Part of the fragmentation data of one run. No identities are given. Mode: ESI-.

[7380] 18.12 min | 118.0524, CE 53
74.0249 71
82.9823 53
91.9893 100
91.9940 70

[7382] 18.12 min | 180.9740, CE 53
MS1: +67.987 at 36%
64.5219 51
91.9922 100
92.9211 59
159.0675 45

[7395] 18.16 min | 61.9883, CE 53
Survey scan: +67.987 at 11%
61.9883 100

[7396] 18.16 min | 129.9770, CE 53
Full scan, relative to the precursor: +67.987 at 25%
61.9883 100

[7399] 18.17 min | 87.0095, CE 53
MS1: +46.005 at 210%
52.5912 55
52.8814 55
84.9958 63
87.0093 100

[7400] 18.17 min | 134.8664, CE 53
59.9532 10
65.0148 30
77.9431 10
86.0739 12
89.0252 29
91.9912 31
92.0262 87
134.8665 100

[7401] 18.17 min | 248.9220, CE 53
65.7740 65
74.8782 61
77.4863 53
80.7162 54
91.9898 100
168.7870 68
175.5166 65
182.5966 58
183.6292 58
218.4558 63

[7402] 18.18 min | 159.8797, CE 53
61.9884 100
126.0856 12
141.8693 17
159.8801 17

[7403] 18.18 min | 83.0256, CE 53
51.7152 18
51.7972 22
57.6417 18
60.2108 17
66.1882 18
74.9879 22
83.0258 100

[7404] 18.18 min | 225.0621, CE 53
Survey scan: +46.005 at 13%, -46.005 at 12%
53.0794 35
61.9885 100
88.9868 35
91.9883 53
91.9932 52
104.9291 84

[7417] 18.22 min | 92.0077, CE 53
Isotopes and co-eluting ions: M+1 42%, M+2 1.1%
56.5754 78
60.3177 69
72.8863 100

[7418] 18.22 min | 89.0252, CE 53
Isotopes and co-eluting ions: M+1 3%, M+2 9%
53.8987 2
71.0140 3
78.0805 2
87.0093 2
89.0251 100

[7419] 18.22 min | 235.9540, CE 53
61.9883 100
81.0599 4
91.9898 5

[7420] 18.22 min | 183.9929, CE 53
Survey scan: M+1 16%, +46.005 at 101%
51.0075 6
57.9756 11
68.9958 100
69.9993 49
112.9872 16
113.9907 14
150.1982 8
172.9943 8
173.0084 8

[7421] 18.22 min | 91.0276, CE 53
56.6908 84
60.0752 100
67.6586 90
77.3995 92
87.0228 95
88.2572 93

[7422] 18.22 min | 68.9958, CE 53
52.8623 92
53.2433 87
60.3349 100
66.4618 94

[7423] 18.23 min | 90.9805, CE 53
54.0650 68
55.9558 70
79.0957 100
81.4564 92

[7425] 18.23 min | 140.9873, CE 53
54.7152 56
57.2796 52
62.9347 48
91.9910 100
111.8220 55
118.0015 53

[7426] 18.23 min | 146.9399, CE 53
61.9883 100

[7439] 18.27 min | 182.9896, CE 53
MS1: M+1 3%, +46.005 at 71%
68.9958 100
112.9871 24

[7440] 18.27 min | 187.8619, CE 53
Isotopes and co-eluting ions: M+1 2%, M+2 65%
61.9884 100
141.8694 67
159.8801 40
187.8622 7

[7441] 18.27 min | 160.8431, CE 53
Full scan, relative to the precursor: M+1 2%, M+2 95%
51.9727 5
56.0186 5
61.9884 5
142.0877 6
160.8435 100

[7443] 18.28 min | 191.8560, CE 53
61.9885 100
62.9600 13
91.9916 16
113.0651 13
120.0253 13
125.1372 12
145.8642 46
163.8746 41

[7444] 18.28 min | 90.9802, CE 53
54.6350 100
66.9914 85
67.5414 96
70.3746 84
76.9684 99

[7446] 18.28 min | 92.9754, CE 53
52.2036 78
84.0238 100

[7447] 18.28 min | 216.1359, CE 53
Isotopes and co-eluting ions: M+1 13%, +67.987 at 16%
61.9885 100
91.9883 97
91.9931 100
97.8576 69

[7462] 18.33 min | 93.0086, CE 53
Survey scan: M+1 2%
54.8668 77
65.0146 100
66.8880 67
89.1855 73

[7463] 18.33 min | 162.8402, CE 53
61.9883 21
71.5662 6
89.6357 7
91.9912 8
158.7625 7
162.8404 100

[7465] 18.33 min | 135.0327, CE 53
57.9234 13
65.0148 48
66.0100 19
89.0251 39
92.0260 100
100.8827 15
110.9552 14
135.0329 75

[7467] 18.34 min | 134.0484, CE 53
54.0437 32
107.0375 36
122.9078 31
123.8448 30
134.0490 100

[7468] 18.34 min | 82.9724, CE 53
52.2047 93
53.2428 100
54.5007 93
56.0293 99
58.3553 98

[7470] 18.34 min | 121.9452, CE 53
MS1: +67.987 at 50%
53.4931 12
61.2196 13
61.9883 100
94.0310 24

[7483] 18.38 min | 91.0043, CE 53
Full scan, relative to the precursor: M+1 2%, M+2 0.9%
50.6471 82
51.1271 88
62.5045 100
86.5977 97

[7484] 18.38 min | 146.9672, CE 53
61.9883 100

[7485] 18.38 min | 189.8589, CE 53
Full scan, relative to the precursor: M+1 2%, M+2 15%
61.9884 100
91.9888 6
91.9943 4
143.8664 52
161.8770 45
189.8594 6

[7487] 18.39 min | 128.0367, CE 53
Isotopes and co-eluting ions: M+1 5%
50.5601 12
59.5180 14
71.7469 15
120.2613 15
125.4245 15
128.0367 100

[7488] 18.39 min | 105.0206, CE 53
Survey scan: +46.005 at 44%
50.7293 11
51.7123 11
52.8394 13
57.1059 14
59.0137 100
64.3236 14
69.6440 13
83.5857 12
87.0807 12
91.9919 23
93.1561 13

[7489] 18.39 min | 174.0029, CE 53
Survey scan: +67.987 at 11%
55.2245 7
56.5231 7
60.6004 9
60.6571 8
60.6627 8
61.9884 100
69.4765 8
71.3521 7
77.5813 8
91.9907 21
105.1487 8
106.7929 10
108.3809 8
141.2870 8
145.6596 8

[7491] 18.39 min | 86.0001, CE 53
51.3289 29
51.3744 31
53.6213 31
62.9513 28
80.6765 34
86.0002 100

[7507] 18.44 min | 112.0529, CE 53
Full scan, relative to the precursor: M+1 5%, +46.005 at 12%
50.9301 6
50.9324 6
63.0345 6
112.0531 100

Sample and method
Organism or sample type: Mus musculus
Acquired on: Thermo Q Exactive Orbitrap
Preparation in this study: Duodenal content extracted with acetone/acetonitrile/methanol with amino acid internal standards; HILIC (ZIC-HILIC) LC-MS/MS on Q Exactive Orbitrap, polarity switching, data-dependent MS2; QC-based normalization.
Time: 4 h after injection
Treatment: intracerebroventricular leptin
Dose: 3 µg per mouse
Material: duodenum intestinal content
Sample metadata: sample source: Intestinal content
Dataset: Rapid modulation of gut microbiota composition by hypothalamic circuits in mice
